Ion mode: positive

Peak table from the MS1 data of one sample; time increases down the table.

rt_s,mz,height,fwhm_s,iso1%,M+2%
380,599.129,1.3e2,7,-,-
380,688.289,1.2e2,5,67,-
380,191.145,8.1e1,5,-,-
380,147.932,7.7e1,4,-,-
380,373.606,6.3e1,3,-,-
380,179.106,5.7e1,3,-,-
380,665.286,4.3e1,4,-,-
380,498.252,4.3e1,3,-,-
380,410.983,4.1e1,4,-,-
380,660.286,5.6e1,5,-,-
381,498.263,4.4e1,5,-,-
381,725.262,7.9e1,4,45,-
382,141.955,6.1e1,6,-,-
382,133.975,5.8e1,62,-,-
382,141.984,4.3e1,4,-,-
383,679.289,5.2e1,4,-,-
384,735.292,1.1e2,9,75,-
384,601.139,2.0e2,4,29,54
384,546.221,1.6e2,4,-,-
384,211.167,8.9e1,3,-,-
384,390.971,6.3e1,3,-,-
385,423.201,4.2e1,3,-,-
385,193.155,4.2e1,3,-,-
386,141.959,6.7e1,3,-,-
386,142.990,4.5e1,30,-,-
387,147.932,7.2e1,4,-,-
388,750.318,1.4e2,4,37,12
388,119.959,4.1e1,25,-,-
389,186.974,9.6e1,8,-,-
389,139.987,7.7e1,75,-,-
390,178.990,5.7e1,32,-,-
390,177.055,5.0e1,4,-,-
390,191.144,4.6e1,4,-,-
390,661.248,5.7e1,5,-,-
392,125.965,7.0e1,225,-,-
394,397.040,1.1e2,3,-,-
394,399.033,6.7e1,3,-,-
397,186.978,7.1e1,5,-,-
397,561.118,4.8e1,4,-,-
397,219.172,6.9e1,4,-,-
397,649.282,5.3e1,5,-,-
397,695.258,4.6e1,3,-,-
398,664.265,8.5e1,4,50,14
398,601.265,4.3e1,4,-,-
399,422.169,6.6e1,3,-,-
399,647.272,1.4e2,4,38,-
400,140.952,1.1e2,142,-,-
400,206.065,1.2e2,4,22,-
401,145.953,8.6e1,5,-,-
401,644.298,5.9e1,3,-,-
401,181.122,5.3e1,4,-,-
401,114.958,4.6e1,54,-,-
405,498.256,1.4e2,5,32,12
406,177.053,7.2e1,21,-,-
406,182.962,7.8e1,73,-,-
406,100.958,4.1e1,47,-,-
407,119.960,4.3e1,7,-,-
408,219.175,4.0e1,5,-,-
408,186.975,9.3e1,3,-,-
408,735.786,4.7e1,10,-,-
408,111.519,4.0e1,6,-,-
409,736.300,6.1e1,12,-,-
410,633.254,1.9e2,4,39,11
410,735.283,6.6e1,7,-,-
411,209.116,6.2e1,4,-,-
411,449.094,5.4e1,4,-,-
414,274.078,1.1e2,3,-,-
415,149.933,7.8e1,34,-,-
417,149.024,4.6e1,66,-,-
421,149.932,7.9e1,29,-,-
422,219.170,4.6e1,5,-,-
423,579.161,4.9e1,5,-,-
424,186.979,8.2e1,16,-,-
425,140.993,8.4e1,10,-,-
425,133.973,4.9e1,8,-,-
427,615.278,1.2e2,6,-,-
427,158.962,9.1e1,54,-,-
429,140.990,1.0e2,5,-,-
430,647.267,4.5e1,4,-,-
430,600.294,5.9e1,6,-,-
432,182.963,6.0e1,5,-,-
432,114.959,5.1e1,21,-,-
432,141.983,4.2e1,9,-,-
432,100.958,4.2e1,16,-,-
433,209.116,8.7e1,5,-,-
435,182.960,6.1e1,7,-,-
436,117.960,1.9e2,385,-,-
437,140.995,9.5e1,12,-,-
439,226.177,4.5e1,5,-,-
439,140.952,9.9e1,10,-,-
440,435.113,1.3e2,5,-,-
440,437.111,6.1e1,5,-,-
440,324.986,5.1e1,5,-,-
440,322.987,9.2e1,5,-,-
440,262.969,4.1e1,5,-,-
441,178.990,5.5e1,47,-,-
442,142.986,4.4e1,5,-,-
443,140.991,9.9e1,4,-,-
445,137.964,8.0e1,173,-,-
448,113.962,5.5e1,4,-,-
448,221.172,1.9e2,6,-,-
449,177.051,5.7e1,4,14,-
449,661.253,9.2e1,6,55,-
450,177.054,5.9e1,53,-,-
451,571.256,9.3e1,5,-,-
451,141.958,5.1e1,8,-,-
451,284.959,4.7e1,6,-,-
452,286.958,5.2e1,4,-,-
456,846.333,1.6e2,8,66,25
456,879.330,6.9e1,7,-,-
456,227.124,6.0e1,5,-,-
457,140.994,8.4e1,5,-,-
458,114.958,5.1e1,14,-,-
458,114.960,4.0e1,9,-,-
460,182.961,6.1e1,32,-,-
460,111.519,4.2e1,3,-,-
463,345.157,6.7e1,4,-,-
464,253.212,5.5e1,6,-,-
464,149.022,3.9e1,6,-,-
470,140.952,1.0e2,33,-,-
470,114.957,5.3e1,12,-,-
471,141.957,5.3e1,18,-,-
471,149.024,4.2e1,17,-,-
471,125.967,6.1e1,5,-,-
473,186.977,9.8e1,8,-,-
475,182.963,5.3e1,8,-,-
475,158.964,7.3e1,7,-,-
476,140.995,9.1e1,19,-,-
476,133.975,7.3e1,29,-,-
476,178.990,5.7e1,57,-,-
476,177.054,5.7e1,10,-,-
478,147.934,9.4e1,29,-,-
480,408.989,8.4e1,5,-,-
480,521.116,1.0e2,10,-,-
481,523.112,5.1e1,9,-,-
482,138.979,1.5e2,101,-,-
482,142.992,4.5e1,5,-,-
484,182.962,6.2e1,4,-,-
485,142.989,4.4e1,21,-,-
488,139.988,7.3e1,72,-,-
489,140.994,9.1e1,17,-,-
489,149.022,4.1e1,10,-,-
489,141.961,5.8e1,6,-,-
490,149.024,4.8e1,12,-,-
491,141.986,4.1e1,4,-,-
491,158.962,8.2e1,30,-,-
492,147.934,1.0e2,128,-,-
492,141.957,6.4e1,8,-,-
494,145.955,1.0e2,46,-,-
496,465.679,8.0e1,14,-,-
497,637.265,6.4e1,12,-,-
497,181.122,1.7e2,9,15,-
497,236.093,1.3e2,11,16,-
497,944.353,6.1e1,11,-,-
498,256.079,5.9e1,10,-,-
498,199.133,5.8e1,7,19,-
498,133.974,4.7e1,6,-,-
499,341.994,7.2e1,11,-,-
499,466.180,4.4e1,7,37,-
499,336.021,9.2e1,10,-,-
500,199.130,5.6e1,4,-,-
500,235.099,1.6e2,10,-,-
501,599.260,4.4e1,5,-,-
501,101.966,8.1e1,510,-,-
501,114.958,3.9e1,15,-,-
502,236.096,9.8e1,4,-,-
508,140.992,8.8e1,6,-,-
510,140.995,8.6e1,4,-,-
511,265.101,4.7e1,8,-,-
514,186.980,6.7e1,8,-,-
515,515.181,7.9e1,4,-,-
515,158.962,6.5e1,17,-,-
516,515.176,7.1e1,17,-,-
516,236.163,5.8e1,12,-,-
517,221.173,7.9e1,12,-,-
517,182.962,7.4e1,41,-,-
518,141.956,4.7e1,22,-,-
518,515.681,4.1e1,15,-,-
521,113.965,5.5e1,22,-,-
521,177.054,5.9e1,38,-,-
522,140.953,9.9e1,22,-,-
524,100.959,4.1e1,22,-,-
524,114.958,4.1e1,13,-,-
525,489.159,7.2e1,21,59,-
525,177.056,5.2e1,4,-,-
526,182.960,6.9e1,5,-,-
527,178.992,4.9e1,5,-,-
527,140.993,9.4e1,14,-,-
528,182.963,6.4e1,11,-,-
529,434.152,1.3e2,19,45,-
529,125.966,6.2e1,123,-,-
530,435.151,6.8e1,10,51,-
530,325.236,4.2e1,10,-,-
530,140.953,8.7e1,80,-,-
531,635.250,8.9e1,16,52,-
534,111.520,4.2e1,17,-,-
536,140.993,1.1e2,21,-,-
538,113.965,5.3e1,17,-,-
538,149.024,1.1e2,16,-,-
542,625.303,4.5e1,9,-,-
